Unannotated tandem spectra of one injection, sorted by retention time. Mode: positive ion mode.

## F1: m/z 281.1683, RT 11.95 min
strong (>30%): 133.0916 136.9305 156.8886 160.9861 170.0057 171.0599 172.0672 194.0336 206.9331 215.9179 217.1280 243.1755 253.1884 279.0906

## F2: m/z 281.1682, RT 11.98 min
strong (>30%): 93.1264 106.8898 109.9361 111.0785 122.0517 125.8318 171.0613 177.1137 193.1580 196.1338 208.9562 210.9981 238.1024 253.2020

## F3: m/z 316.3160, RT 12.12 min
strong (>30%): 316.3203
medium (5-30%): 248.9041 273.1483 300.2883 314.3403
weak (<5%): 66.0061 95.0839 128.8295 165.0690 263.9057 282.2776 283.2799 297.2426 299.0950

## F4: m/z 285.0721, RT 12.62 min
strong (>30%): 79.9229 85.0524 103.0765 133.0638 133.0822 143.1264 179.1243 201.0542 241.7835 242.0583 246.9388 270.0508 271.0521 278.1290

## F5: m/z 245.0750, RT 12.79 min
strong (>30%): 245.0784
medium (5-30%): 130.9691 141.0600 143.9968 166.0453 187.9544 197.1590 201.1333 204.9725 221.8989 226.2217 232.0755 242.7718 243.1006

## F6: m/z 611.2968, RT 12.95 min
strong (>30%): 611.3030
medium (5-30%): 121.1036 171.0995 193.0859 312.0059 323.2642 355.1541 423.1977 431.7841 504.4932 533.9693 572.6340 591.1464 609.3195

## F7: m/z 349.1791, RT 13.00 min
strong (>30%): 95.0884 136.0750 145.1269 175.1568 199.0198 202.0723 205.0511 253.1270 282.0640 285.1947 326.0307 328.0644 347.1076 347.2287

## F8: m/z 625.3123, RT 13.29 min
strong (>30%): 625.3151
medium (5-30%): 151.0742 171.0990 189.1132 211.0927 227.1311 352.9323 398.0432 415.2453 437.2070 440.2567 491.9595 512.9852 516.3852

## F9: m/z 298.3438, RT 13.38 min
strong (>30%): 298.3451
medium (5-30%): 115.9555 123.0742 142.9789 150.0857 185.1409 191.1853 226.9557 258.0198 275.1663 276.6937 278.2195 283.1790 295.0893

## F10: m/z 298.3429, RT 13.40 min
strong (>30%): 298.3441
medium (5-30%): 125.0557 125.0935 136.1159 158.1907 191.1489 199.0662 205.7628 227.1140 239.1642 258.0222 267.0547 283.0223 283.1663

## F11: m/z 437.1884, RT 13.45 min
strong (>30%): 437.1935
medium (5-30%): 299.2596
weak (<5%): 99.1145 178.8903 184.8813 195.1523 261.0245 285.0698 313.2138 313.9540 340.2074 357.3641 404.2883 435.2249

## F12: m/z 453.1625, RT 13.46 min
strong (>30%): 311.2576 453.1683
medium (5-30%): 107.0856 123.0854 159.0852 193.7729 217.0372 239.1591 244.9635 256.8386 286.1866 312.2665 313.2573 350.3070

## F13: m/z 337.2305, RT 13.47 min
strong (>30%): 337.2352
medium (5-30%): 147.9915 159.1178 239.1618 268.1402 274.7278 275.8373 304.2336 313.8729 317.2352 317.6714 321.3178 334.2026 335.2320

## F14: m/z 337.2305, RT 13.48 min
strong (>30%): 337.2351
medium (5-30%): 163.0940 239.1616
weak (<5%): 232.0941 246.8016 263.1509 266.9681 278.2057 287.1400 294.2389 308.1165 313.2348 319.2233 331.8524

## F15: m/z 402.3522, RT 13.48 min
strong (>30%): 283.2618 402.3568
medium (5-30%): 175.1064 192.7988 203.8664 209.1291 238.0690 283.2210 284.2666 349.3057
weak (<5%): 95.0824 199.1934 215.0274 310.3074

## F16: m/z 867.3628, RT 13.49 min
strong (>30%): 453.1679
medium (5-30%): 437.1940 452.2712 453.0758 454.1728 455.1619
weak (<5%): 223.0272 261.0340 337.2292 347.7783 351.7462 454.0458 454.2967 821.0856

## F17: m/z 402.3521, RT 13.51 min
strong (>30%): 283.2598
medium (5-30%): 135.1172 137.1328 168.1729 171.8423 221.2320 221.2616 284.2646 285.2639 324.1845 328.2610 338.2855 363.1808 384.1623

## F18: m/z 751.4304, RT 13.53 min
strong (>30%): 337.2341 437.1920
medium (5-30%): 338.2388 339.2405 438.1961

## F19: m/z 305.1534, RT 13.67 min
strong (>30%): 303.1321 305.1570
weak (<5%): 110.0593 136.0417 183.0508 186.1091 211.1746 227.1388 244.9445 263.1346 279.0494 287.2119 291.7347 303.1973

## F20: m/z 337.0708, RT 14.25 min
strong (>30%): 141.0888 169.0342 185.9846 218.7621 239.1620 241.8400 269.7170 270.8099 275.8972 305.2971 316.1376 335.1348 335.1821 335.2221

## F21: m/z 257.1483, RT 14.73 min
strong (>30%): 255.1348 257.1501
medium (5-30%): 117.9878 134.9350 139.0394 139.0746 169.9125 183.9094 201.1140 201.1733 203.1287 212.0175 213.9163 219.9322

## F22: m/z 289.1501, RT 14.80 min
strong (>30%): 289.1521
medium (5-30%): 177.0259 233.0911 252.9712 287.1628
weak (<5%): 127.8605 160.0807 168.8941 186.1145 193.1471 219.1798 234.0813 235.0994 283.2444

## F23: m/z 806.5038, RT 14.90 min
strong (>30%): 806.5123
medium (5-30%): 778.5309
weak (<5%): 342.6626 473.0354 478.2137 498.1689 588.8638 621.4777 665.4547 669.1696 778.4774 788.4973 804.5566 804.8356

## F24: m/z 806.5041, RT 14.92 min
strong (>30%): 806.5118
medium (5-30%): 138.0526 403.6750 481.1742 644.4226 732.3256 804.5258
weak (<5%): 242.9204 389.2856 519.2535 665.4528 751.3091 764.3105 803.9786

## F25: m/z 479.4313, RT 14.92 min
strong (>30%): 479.4384
medium (5-30%): 125.1093 135.1172 308.2932 309.2977 321.3210 322.3311 339.2872 421.3592 461.4231 462.4316 463.4324 477.3150 477.4148

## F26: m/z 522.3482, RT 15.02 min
strong (>30%): 184.0739 522.3555
medium (5-30%): 61.9961 145.8855 183.9815 185.0744 237.0694 313.2636 323.0367 339.2211 347.2150 371.1684 393.6546 520.3408

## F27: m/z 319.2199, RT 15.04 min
strong (>30%): 301.2115 317.1644
medium (5-30%): 87.1097 145.0140 197.1007 212.0696 244.0921 272.8967 275.1338 295.1583 301.7358 302.2069 302.2338 317.2025

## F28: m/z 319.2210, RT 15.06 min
strong (>30%): 319.2229
medium (5-30%): 165.0541 301.2109
weak (<5%): 102.9915 174.0856 210.0161 221.2143 223.1189 229.1375 239.1137 246.1386 287.2102 317.1775 317.2054

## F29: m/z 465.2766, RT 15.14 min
strong (>30%): 465.2833
medium (5-30%): 158.9574 199.0702 200.9505 253.1015 297.8591 299.0557 304.0534 313.2776 313.7710 357.2065 424.1686 440.1805 463.3244

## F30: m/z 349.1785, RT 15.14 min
strong (>30%): 349.1829
medium (5-30%): 44.9069 93.9487 96.0749 152.0922 189.1548 263.7135 301.1003 304.8174 327.1887 347.2000

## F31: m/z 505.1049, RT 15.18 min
strong (>30%): 173.0188
medium (5-30%): 160.0272 173.0522 174.0251 181.0362 203.2610 240.9975 307.1832 323.0536 324.0605 326.0538 373.0797 390.0512 503.2906

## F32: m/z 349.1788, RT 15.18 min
strong (>30%): 349.1823
medium (5-30%): 122.0932 143.0260 147.8674 151.0404 173.0260 205.0384 218.1137 263.3275 276.0378 295.9164 312.2621 324.2163 347.2463

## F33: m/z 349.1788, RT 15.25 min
strong (>30%): 349.1832
medium (5-30%): 127.0199 140.9841 149.0193 164.9696 189.0882 304.1006 307.1067 308.8846 332.2467 341.4224 342.7366
weak (<5%): 210.8994

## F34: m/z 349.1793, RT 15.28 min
strong (>30%): 349.1837
medium (5-30%): 163.0073 172.1113 181.1145 194.7879 269.9286 302.1224 347.2526
weak (<5%): 89.9238 119.0579 191.9345 233.1501 240.1275 265.1885

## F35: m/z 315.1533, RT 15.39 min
strong (>30%): 315.1551
medium (5-30%): 123.1160 139.1307 175.0273 195.0660 204.1793 241.8611 248.9103 254.1152 258.8582 296.1640 304.9279 305.2686 313.2346

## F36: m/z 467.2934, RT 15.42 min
strong (>30%): 467.2979
medium (5-30%): 97.9677 149.0174 158.9922 211.0620 228.0611 265.9674 266.1005 316.0132 384.4286 400.9654 407.2402 408.2959 445.7806

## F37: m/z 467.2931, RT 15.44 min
strong (>30%): 467.2982
weak (<5%): 95.0881 163.1067 185.0951 217.1955 275.0907 309.8028 352.7960 383.3563 448.4067 462.6710 464.1792 464.7694 465.4278

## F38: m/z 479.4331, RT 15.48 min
strong (>30%): 461.4259 479.4364
medium (5-30%): 133.0707 177.1028 225.1476 227.1528 321.3257 421.3709 425.7057 434.2280 459.0127 462.4322 476.3928 477.3647

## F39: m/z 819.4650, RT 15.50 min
strong (>30%): 421.2308 422.2350
medium (5-30%): 217.1947 222.0585 242.8116 288.9103 291.1631 321.1396 321.9591 325.9677 417.3120 439.0557 453.1886 795.4284

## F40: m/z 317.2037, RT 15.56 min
strong (>30%): 317.2082
medium (5-30%): 166.0614 171.0119 174.0628 174.7857 188.0589 197.1207 227.0346 236.9991 263.1646 278.2032 293.9087 299.1671 315.1560

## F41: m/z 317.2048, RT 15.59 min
strong (>30%): 317.2077
medium (5-30%): 100.0777 148.8982 159.9874 180.9805 189.0162 195.0631 197.9564 210.0972 249.1646 253.1388 276.2106 315.1575 315.2269

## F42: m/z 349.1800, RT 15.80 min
strong (>30%): 349.1821
medium (5-30%): 137.0285 139.0746 157.0709 158.9724 165.0573 200.8629 201.0463 207.0221 291.0457 291.0796 316.3640 324.1092 325.1218

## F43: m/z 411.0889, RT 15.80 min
strong (>30%): 118.0051 219.2362 229.1896 233.8533 250.1684 267.1018 278.1829 317.0795 338.3929 368.9095 371.1576 384.0780 402.2901 409.2047

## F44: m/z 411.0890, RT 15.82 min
strong (>30%): 115.1470 171.1053 176.1273 195.0941 239.2346 254.1886 269.9882 288.1961 311.0830 312.7000 365.8230 369.8272 393.2082 395.2910

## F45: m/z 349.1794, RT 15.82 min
strong (>30%): 349.1833
medium (5-30%): 203.1315 210.0774 211.0304 216.9171 239.8476 245.0695 245.8928 281.9232 307.1778 333.1884 333.2938 341.8690 345.2888

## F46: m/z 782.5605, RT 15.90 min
strong (>30%): 184.0730 782.5569
medium (5-30%): 108.0656 125.0025 153.1856 185.0820 199.1055 239.1871 253.1443 341.2823 388.2921 396.9564 492.3138 501.4021

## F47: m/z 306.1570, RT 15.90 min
strong (>30%): 149.0220 306.1595
medium (5-30%): 60.9720 119.9300 147.0794 178.1608 188.2295 199.7660 209.9522 223.7640 240.8615 246.8068 251.8508 300.8395

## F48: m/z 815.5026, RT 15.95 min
strong (>30%): 815.5098
medium (5-30%): 44.9321 129.9867 158.9615 317.9113 341.2825 350.9950 467.3129 468.9536 644.3916 758.4774 785.6799 795.1140 804.5535

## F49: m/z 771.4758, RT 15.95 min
strong (>30%): 771.4808
medium (5-30%): 110.0736 251.2638 343.1750 389.1282 458.1977 493.3299 565.4168 607.1785 645.2761 659.6378 683.7935 723.2453 746.8578

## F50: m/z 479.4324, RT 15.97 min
strong (>30%): 461.4269 479.4374
medium (5-30%): 121.0994 126.1133 180.9484 200.9528 225.1422 226.1559 309.1372 369.2946 421.3615 422.3590 423.3689 462.4290

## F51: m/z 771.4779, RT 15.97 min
strong (>30%): 243.1225 267.9280 285.0660 306.3161 337.1339 355.1359 423.1598 437.1988 490.4487 493.3578 495.3551 497.3179 497.3489 714.0436

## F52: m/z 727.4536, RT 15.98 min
strong (>30%): 727.4592
medium (5-30%): 301.1463 340.2693 409.1727 443.0989 450.3174 452.3491 455.3146 479.2124 480.2673 623.1245 661.2969 678.7200 725.4597

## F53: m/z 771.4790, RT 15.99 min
strong (>30%): 771.4880
medium (5-30%): 143.0005 184.0785 195.1107 203.0467 226.9592 302.1473 303.0887 357.1460 362.9203 443.7325 594.4581 768.4786
weak (<5%): 207.1910

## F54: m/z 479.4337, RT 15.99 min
strong (>30%): 461.4312 479.4377
medium (5-30%): 195.0801 203.0747 225.1421 292.3236 352.1983 422.3667 423.3788 424.3706 430.2690 459.4244 462.4344 477.4155

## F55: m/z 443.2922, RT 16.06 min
strong (>30%): 443.2988
medium (5-30%): 117.0925 238.9117 286.9923 319.3983 323.2729 381.0691 387.9731 413.8656 441.2879 441.7588
weak (<5%): 348.6779 349.1017 400.1298

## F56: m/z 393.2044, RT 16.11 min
strong (>30%): 125.1344 136.0882 149.0340 169.0929 217.0804 228.8422 238.1236 297.2451 297.8578 331.2861 375.2978 390.2829 391.2250 391.2831

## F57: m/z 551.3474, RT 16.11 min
strong (>30%): 551.3519
medium (5-30%): 127.0378 128.9450 188.0687 192.0087 236.1314 254.2034 291.1972 297.2432 364.8286 408.0895 509.2737 509.3999 549.3629

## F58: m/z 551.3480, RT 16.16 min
strong (>30%): 123.0806 127.0289 184.9809 195.0071 199.0946 262.1052 277.1768 318.0109 345.9720 393.7791 499.3652 499.4141 508.2866 515.6180

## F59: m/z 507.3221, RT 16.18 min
strong (>30%): 507.3295
medium (5-30%): 151.0455 184.0997 368.1097 401.3435 440.8268 440.8685 453.2701 459.7168 468.9892 487.3987 492.3722 505.3078 505.4778

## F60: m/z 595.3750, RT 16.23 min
strong (>30%): 107.9670 156.0773 163.1578 189.1630 215.0819 245.1024 257.0367 313.6864 337.2408 348.1873 509.2836 577.8397 590.5829 592.3885

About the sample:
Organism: Peltigera hymenina (lichen)
MS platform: maXis
Method: UHPLC C18, Maxis Q-TOF, positive ESI
Material: lichen surface scrape
Extract: 50:50 acetonitrile/water
Study: Peltigera sp Lichen Average Surface Scrape
Accession: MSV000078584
